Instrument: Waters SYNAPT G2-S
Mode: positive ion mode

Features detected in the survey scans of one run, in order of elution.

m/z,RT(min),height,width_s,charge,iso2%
271.206,4.29,6.3e2,33,-,-
165.128,4.34,2.1e3,23,-,-
199.022,4.34,1.9e3,20,-,-
131.086,4.34,1.6e3,16,-,-
157.102,4.34,1.4e3,33,-,-
183.117,4.34,1.4e3,33,-,-
290.139,4.34,1.3e3,25,-,-
235.096,4.34,1.3e3,33,-,-
132.081,4.34,1.3e3,32,-,-
109.102,4.34,1.3e3,25,-,-
189.127,4.34,1.2e3,33,-,-
145.064,4.34,1.1e3,25,-,-
128.063,4.34,1.1e3,28,-,-
217.086,4.34,1.1e3,32,-,-
237.148,4.34,9.0e2,20,-,-
217.123,4.34,9.0e2,41,-,-
203.143,4.34,7.9e2,33,-,-
141.070,4.34,7.5e2,28,-,-
179.107,4.34,7.2e2,48,-,-
337.162,4.34,6.0e2,44,-,-
339.178,4.34,5.3e2,36,-,-
110.976,4.34,3.6e2,64,-,-
309.083,4.34,3.2e2,44,-,-
469.203,4.40,1.8e3,15,-,-
294.170,4.40,1.6e3,25,-,-
301.162,4.40,1.2e3,28,-,-
261.112,4.40,4.2e2,36,-,-
137.061,4.48,1.7e3,13,-,-
223.908,4.48,4.1e2,71,-,-
387.164,4.54,1.1e3,32,-,-
233.153,4.54,7.7e2,49,-,-
407.130,4.54,7.2e2,32,-,-
227.128,4.54,6.8e2,32,-,-
156.042,4.54,3.1e2,20,-,-
415.145,4.62,1.9e3,25,-,-
181.122,4.62,1.7e3,16,-,-
382.070,4.62,1.6e3,31,-,-
266.060,4.62,8.8e2,31,-,-
129.069,4.62,7.0e2,16,-,-
154.967,4.62,5.6e2,33,-,-
152.987,4.62,4.7e2,33,-,-
261.129,4.62,2.5e2,64,-,-
229.141,4.68,1.9e3,25,-,-
457.204,4.68,1.6e3,31,-,-
251.125,4.68,4.6e2,36,-,-
179.918,4.68,3.3e2,64,-,-
479.118,4.75,1.6e3,33,-,-
356.243,4.75,8.7e2,44,-,-
307.152,4.75,4.1e2,25,-,-
411.162,4.81,2.0e3,16,1,-
373.148,4.81,1.4e3,25,-,-
486.234,4.81,8.6e2,31,-,-
213.110,4.81,4.0e2,23,-,-
452.190,4.87,2.0e3,12,-,-
537.229,4.87,1.8e3,16,-,-
165.092,4.87,1.7e3,28,-,-
159.957,4.87,1.0e3,176,-,-
318.227,4.87,9.6e2,20,-,-
247.096,4.87,6.1e2,20,-,-
195.086,4.87,5.6e2,68,-,-
166.087,4.87,4.6e2,23,-,-
454.207,4.87,2.4e2,24,-,-
179.066,4.87,2.2e2,20,-,-
532.029,4.95,2.0e3,24,-,-
199.022,4.95,1.9e3,20,-,-
191.107,4.95,1.7e3,20,-,-
251.165,4.95,1.7e3,23,-,-
289.103,4.95,1.4e3,23,-,-
451.187,4.95,1.2e3,20,-,-
149.097,4.95,1.1e3,16,-,-
245.117,4.95,8.7e2,24,-,-
196.975,4.95,6.3e2,13,-,-
167.107,4.95,2.7e2,28,-,-
180.103,5.01,3.8e2,28,-,-
205.158,5.01,2.2e2,24,-,-
166.959,5.01,2.2e2,48,-,-
467.187,5.08,9.7e2,16,-,-
431.187,5.08,7.6e2,24,-,-
116.951,5.08,4.2e2,128,-,-
383.132,5.14,9.2e2,20,-,-
115.966,5.14,8.0e2,44,-,-
209.940,5.14,6.0e2,72,-,-
237.934,5.14,5.5e2,48,-,-
179.918,5.14,3.5e2,44,-,-
429.173,5.22,2.1e3,28,-,-
233.079,5.22,1.5e3,12,-,-
370.223,5.22,1.3e3,28,-,-
208.944,5.22,1.1e3,56,-,-
112.956,5.22,1.0e3,39,-,-
117.936,5.22,9.3e2,144,-,-
130.967,5.22,9.1e2,80,-,-
167.918,5.22,6.8e2,105,-,-
271.205,5.22,5.5e2,28,-,-
149.060,5.22,5.2e2,43,-,-
181.933,5.22,5.2e2,104,-,-
149.024,5.22,4.3e2,52,-,-
103.956,5.22,2.2e2,35,-,-
140.069,5.28,1.5e3,41,-,-
218.928,5.28,1.1e3,84,-,-
236.939,5.28,9.5e2,81,-,-
245.894,5.28,9.1e2,28,-,-
217.158,5.28,8.8e2,20,-,-
141.959,5.28,8.7e2,121,-,-
191.941,5.28,8.7e2,52,-,-
235.169,5.28,8.4e2,28,-,-
158.962,5.28,8.2e2,73,-,-
131.951,5.28,5.9e2,175,-,-
286.923,5.28,5.0e2,28,-,-
250.901,5.28,4.8e2,67,-,-
214.918,5.28,4.7e2,28,-,-
192.949,5.28,4.5e2,44,-,-
237.936,5.28,3.7e2,48,-,-
155.086,5.28,2.5e2,28,-,-
268.911,5.33,1.8e3,23,-,-
151.923,5.33,1.1e3,140,-,-
239.060,5.33,9.0e2,44,-,-
316.212,5.33,8.4e2,36,-,-
194.118,5.33,5.9e2,76,-,-
245.077,5.33,5.2e2,40,-,-
223.906,5.33,4.3e2,60,-,-
117.960,5.33,3.8e2,99,-,-
111.969,5.33,3.7e2,48,-,-
184.886,5.33,3.6e2,76,-,-
135.993,5.33,3.2e2,41,-,-
309.937,5.33,2.6e2,48,-,-
282.222,5.33,2.5e2,44,-,-
456.193,5.33,2.0e2,36,-,-
287.918,5.33,1.9e2,36,-,-
227.884,5.33,1.8e2,48,-,-
153.024,5.41,8.3e2,20,-,-
124.957,5.41,4.0e2,48,-,-
101.941,5.41,3.0e2,24,-,-
105.034,5.41,2.0e2,31,-,-
142.967,5.47,7.1e2,172,-,-
196.914,5.47,3.6e2,64,-,-
107.050,5.47,3.3e2,25,-,-
307.860,5.47,2.8e2,36,-,-
261.132,5.47,2.1e2,41,-,-
473.199,5.55,1.7e3,28,-,-
217.084,5.55,1.4e3,12,-,-
126.972,5.55,1.0e3,220,-,-
125.987,5.55,9.8e2,270,-,-
225.148,5.55,7.7e2,28,-,-
156.043,5.55,4.4e2,40,-,-
159.081,5.55,2.7e2,20,-,-
251.163,5.61,4.4e2,31,-,-
373.148,5.68,1.1e3,15,-,-
486.233,5.74,1.9e3,12,-,-
303.086,5.74,1.9e3,20,-,-
345.189,5.74,1.2e3,28,-,-
231.101,5.80,2.1e3,28,-,-
239.091,5.80,1.9e3,28,-,-
309.130,5.80,1.4e3,20,-,-
209.117,5.80,1.2e3,57,-,-
360.184,5.80,1.1e3,28,-,-
235.094,5.80,6.3e2,32,-,-
211.132,5.80,5.6e2,37,-,-
211.148,5.88,2.1e3,17,-,-
193.122,5.88,1.8e3,25,-,-
203.107,5.88,1.7e3,33,-,-
155.086,5.88,1.7e3,45,-,-
440.167,5.88,1.6e3,33,-,-
165.128,5.88,1.2e3,25,-,-
301.161,5.88,9.4e2,17,-,-
151.076,5.94,2.0e3,32,-,-
187.112,5.94,1.7e3,54,-,-
205.123,5.94,1.6e3,57,-,-
499.212,5.94,1.3e3,37,-,-
239.128,5.94,1.1e3,25,-,-
236.169,5.94,1.1e3,62,-,-
277.105,5.94,1.0e3,32,-,-
427.130,5.94,7.1e2,37,-,-
205.086,5.94,6.7e2,20,-,-
414.270,5.94,5.5e2,28,-,-
165.091,6.02,2.0e3,17,-,-
283.117,6.02,1.6e3,25,-,-
415.157,6.02,1.5e3,25,-,-
203.143,6.02,1.4e3,54,-,-
185.116,6.02,9.2e2,44,-,-
123.081,6.02,5.9e2,32,-,-
161.097,6.08,1.3e3,61,-,-
121.065,6.08,1.1e3,64,-,-
409.184,6.08,9.3e2,62,-,-
383.131,6.08,7.8e2,53,-,-
177.091,6.08,7.3e2,40,-,-
203.070,6.16,2.0e3,41,-,-
233.154,6.16,1.8e3,29,-,-
237.110,6.16,1.5e3,54,-,-
115.055,6.16,1.4e3,44,-,-
483.147,6.16,1.4e3,17,-,-
239.164,6.16,1.2e3,52,-,-
533.234,6.16,1.2e3,37,-,-
187.148,6.22,2.1e3,41,-,-
281.173,6.22,1.9e3,29,-,-
219.138,6.22,1.6e3,66,-,-
429.172,6.22,1.3e3,37,-,-
169.101,6.22,1.2e3,45,-,-
479.187,6.22,1.2e3,66,-,-
165.070,6.22,9.9e2,77,-,-
179.107,6.22,8.3e2,49,-,-
